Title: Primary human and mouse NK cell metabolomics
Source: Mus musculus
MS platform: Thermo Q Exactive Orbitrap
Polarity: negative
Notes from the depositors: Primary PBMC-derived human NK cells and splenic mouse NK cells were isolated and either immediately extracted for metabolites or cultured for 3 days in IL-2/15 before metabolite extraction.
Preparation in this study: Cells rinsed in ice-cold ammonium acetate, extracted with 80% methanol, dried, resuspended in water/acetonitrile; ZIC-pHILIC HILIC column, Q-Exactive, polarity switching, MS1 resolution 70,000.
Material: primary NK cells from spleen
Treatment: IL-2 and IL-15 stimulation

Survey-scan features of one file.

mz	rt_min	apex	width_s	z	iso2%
345.155	5.27	1.5e4	203	-	-
89.020	5.27	1.3e4	23	-	-
543.522	5.27	1.3e4	11	-	-
175.097	5.27	1.3e4	39	-	-
422.172	5.27	1.2e4	74	-	-
345.191	5.27	1.1e4	27	-	-
208.934	5.27	1.0e4	28	-	-
198.076	5.27	8.4e3	32	-	-
311.014	5.31	1.6e4	42	-	-
89.026	5.31	1.5e4	16	-	-
273.171	5.31	1.5e4	39	-	-
114.055	5.31	1.1e4	27	-	-
253.217	5.31	9.6e3	73	-	-
313.165	5.34	1.3e4	111	-	-
299.114	5.34	1.2e4	97	-	-
101.032	5.34	9.4e3	62	-	-
242.103	5.34	8.3e3	18	-	-
94.954	5.34	6.4e3	19	-	-
178.071	5.38	3.1e4	30	-	-
574.523	5.38	1.3e4	16	-	-
315.181	5.38	1.3e4	62	-	-
209.092	5.38	9.8e3	21	-	-
186.113	5.38	7.0e3	46	-	-
178.054	5.38	6.8e3	16	-	-
257.240	5.42	1.2e4	37	-	-
257.176	5.42	1.1e4	37	-	-
125.060	5.42	9.5e3	14	-	-
355.098	5.46	1.5e4	53	-	-
94.983	5.46	1.3e4	19	-	-
217.144	5.46	1.1e4	42	-	-
279.108	5.46	1.1e4	30	-	-
153.055	5.46	9.2e3	30	-	-
285.207	5.46	8.0e3	44	-	-
166.046	5.50	3.2e4	40	-	-
101.056	5.50	2.2e4	32	-	-
450.020	5.50	1.9e4	41	-	-
200.056	5.50	8.2e3	28	-	-
259.021	5.54	3.6e4	51	-	-
99.009	5.54	1.8e4	34	-	-
160.030	5.54	1.4e4	23	-	-
169.053	5.54	1.4e4	28	-	-
236.105	5.54	1.3e4	48	-	-
269.139	5.54	1.2e4	34	-	-
431.228	5.54	1.0e4	14	-	-
101.087	5.54	9.6e3	78	-	-
258.921	5.58	1.5e4	46	-	-
289.166	5.58	1.4e4	85	-	-
378.045	5.58	1.2e4	35	-	-
575.025	5.58	1.1e4	23	-	-
91.077	5.58	1.1e4	39	-	-
303.181	5.58	9.2e3	32	-	-
673.231	5.58	9.0e3	21	-	-
194.082	5.58	8.3e3	28	-	-
419.187	5.61	1.3e4	69	-	-
543.522	5.61	1.2e4	12	-	-
181.061	5.61	1.2e4	32	-	-
183.004	5.61	9.3e3	12	-	-
121.030	5.65	4.7e4	35	-	-
148.043	5.65	3.7e4	21	-	-
116.034	5.65	1.6e4	39	-	-
179.071	5.65	1.2e4	147	-	-
754.563	5.65	9.4e3	21	-	-
263.150	5.65	9.4e3	16	-	-
119.038	5.69	1.7e4	19	-	-
162.085	5.69	8.1e3	18	-	-
343.139	5.69	8.0e3	16	-	-
315.254	5.73	2.9e4	51	-	-
101.063	5.73	2.1e4	184	-	-
242.998	5.73	2.0e4	32	-	-
272.098	5.73	1.9e4	26	-	-
88.003	5.73	9.6e3	30	-	-
349.187	5.77	3.6e4	35	-	-
119.029	5.77	3.1e4	25	-	-
389.182	5.77	1.1e4	28	-	-
244.127	5.77	7.6e3	21	-	-
421.208	5.77	7.2e3	23	-	-
119.039	5.80	3.1e4	28	-	-
119.069	5.80	1.4e4	16	-	-
461.004	5.80	1.3e4	32	-	-
90.970	5.80	1.1e4	41	-	-
285.171	5.80	7.6e3	21	-	-
264.161	5.80	7.5e3	14	-	-
202.072	5.80	7.5e3	16	-	-
203.082	5.84	3.1e4	21	-	-
265.075	5.84	2.8e4	39	-	-
441.224	5.84	2.8e4	39	-	-
248.057	5.84	1.7e4	23	-	-
151.042	5.84	1.7e4	30	-	-
119.040	5.84	1.6e4	14	-	-
141.016	5.84	1.5e4	23	-	-
137.995	5.84	1.5e4	30	-	-
117.003	5.84	1.4e4	26	-	-
405.213	5.84	1.4e4	33	-	-
481.189	5.84	1.3e4	16	-	-
95.024	5.84	1.1e4	35	-	-
394.019	5.84	9.3e3	39	-	-
151.060	5.88	3.5e4	37	-	-
162.076	5.88	3.2e4	10	-	-
411.007	5.88	2.9e4	48	-	-
217.082	5.88	2.8e4	7	-	-
361.010	5.88	2.8e4	48	-	-
133.050	5.88	2.0e4	37	-	-
136.990	5.88	2.0e4	35	-	-
120.034	5.88	1.6e4	32	-	-
379.197	5.88	1.5e4	23	-	-
232.979	5.88	1.4e4	33	-	-
420.169	5.88	1.3e4	37	-	-
253.145	5.88	8.7e3	21	-	-
310.130	5.92	3.3e4	14	-	-
156.000	5.92	2.0e4	42	-	-
331.140	5.92	1.7e4	150	-	-
255.087	5.92	1.5e4	51	-	-
363.166	5.92	1.4e4	44	-	-
377.182	5.92	1.2e4	42	-	-
381.176	5.92	1.1e4	21	-	-
319.176	5.92	9.2e3	30	-	-
109.040	5.92	9.0e3	41	-	-
319.140	5.96	1.5e4	92	-	-
183.004	5.96	1.2e4	48	-	-
105.018	6.00	3.0e4	182	-	-
255.171	6.00	1.0e4	16	-	-
389.218	6.00	9.4e3	25	-	-
167.071	6.00	8.0e3	16	-	-
723.564	6.00	7.8e3	14	-	-
94.976	6.04	2.0e4	27	-	-
574.524	6.04	1.7e4	16	-	-
128.071	6.04	9.6e3	21	-	-
112.039	6.04	9.1e3	21	-	-
185.029	6.04	9.1e3	25	-	-
216.088	6.04	8.7e3	30	-	-
273.076	6.08	4.6e4	9	-	-
194.939	6.08	3.9e4	9	-	-
313.931	6.08	3.2e4	14	-	-
366.035	6.08	2.3e4	136	-	-
166.957	6.08	2.0e4	21	-	-
236.953	6.08	1.6e4	12	-	-
283.119	6.08	1.4e4	55	-	-
182.087	6.08	1.4e4	39	-	-
287.150	6.08	1.3e4	83	-	-
503.207	6.08	8.3e3	9	-	-
166.061	6.12	3.9e4	138	-	-
167.053	6.12	2.5e4	44	-	-
123.988	6.12	2.4e4	12	-	-
209.975	6.12	1.4e4	23	-	-
143.935	6.12	1.4e4	42	-	-
242.103	6.12	1.3e4	78	-	-
172.097	6.12	1.0e4	28	-	-
115.003	6.12	8.8e3	16	-	-
613.535	6.16	3.4e4	60	-	-
182.895	6.16	2.9e4	44	-	-
512.523	6.16	2.3e4	28	-	-
98.978	6.16	1.8e4	34	-	-
91.077	6.16	1.3e4	16	-	-
165.995	6.16	1.2e4	179	-	-
298.914	6.16	1.2e4	51	-	-
313.129	6.16	1.2e4	69	-	-
591.016	6.16	1.2e4	14	-	-
271.192	6.16	8.4e3	25	-	-
281.151	6.16	8.4e3	28	-	-
312.993	6.16	8.0e3	14	-	-
605.022	6.19	4.6e4	9	-	-
277.129	6.19	4.1e4	246	-	-
315.181	6.19	1.4e4	9	-	-
236.105	6.19	1.3e4	71	-	-
196.097	6.19	1.1e4	32	-	-
125.096	6.19	1.0e4	39	-	-
285.098	6.19	8.8e3	23	-	-
221.154	6.19	8.4e3	18	-	-
269.140	6.19	8.4e3	42	-	-
149.045	6.19	8.2e3	18	-	-
94.954	6.19	7.5e3	18	-	-
184.061	6.23	4.3e4	262	-	-
124.990	6.23	2.6e4	11	-	-
186.965	6.23	1.1e4	35	-	-
241.181	6.23	9.9e3	37	-	-
247.965	6.27	2.3e4	23	-	-
244.119	6.27	1.6e4	53	-	-
199.019	6.27	1.4e4	13	-	-
389.181	6.27	1.1e4	16	-	-
133.086	6.27	1.0e4	23	-	-
182.937	6.27	1.0e4	21	-	-
123.901	6.27	9.5e3	16	-	-
162.957	6.31	3.8e4	183	-	-
182.952	6.31	3.6e4	32	-	-
644.536	6.31	1.6e4	42	-	-
470.009	6.31	1.3e4	16	-	-
134.972	6.31	1.1e4	13	-	-
272.018	6.31	1.0e4	23	-	-
153.091	6.31	9.8e3	58	-	-
337.898	6.31	7.3e3	16	-	-
261.098	6.34	2.8e4	110	-	-
247.082	6.34	1.9e4	51	-	-
183.066	6.34	1.4e4	74	-	-
632.255	6.34	1.4e4	46	-	-
216.087	6.34	1.3e4	23	-	-
198.077	6.34	1.3e4	25	-	-
139.039	6.34	1.0e4	23	-	-
220.147	6.34	9.4e3	30	-	-
75.008	6.38	3.1e4	23	-	-
229.071	6.38	2.6e4	108	-	-
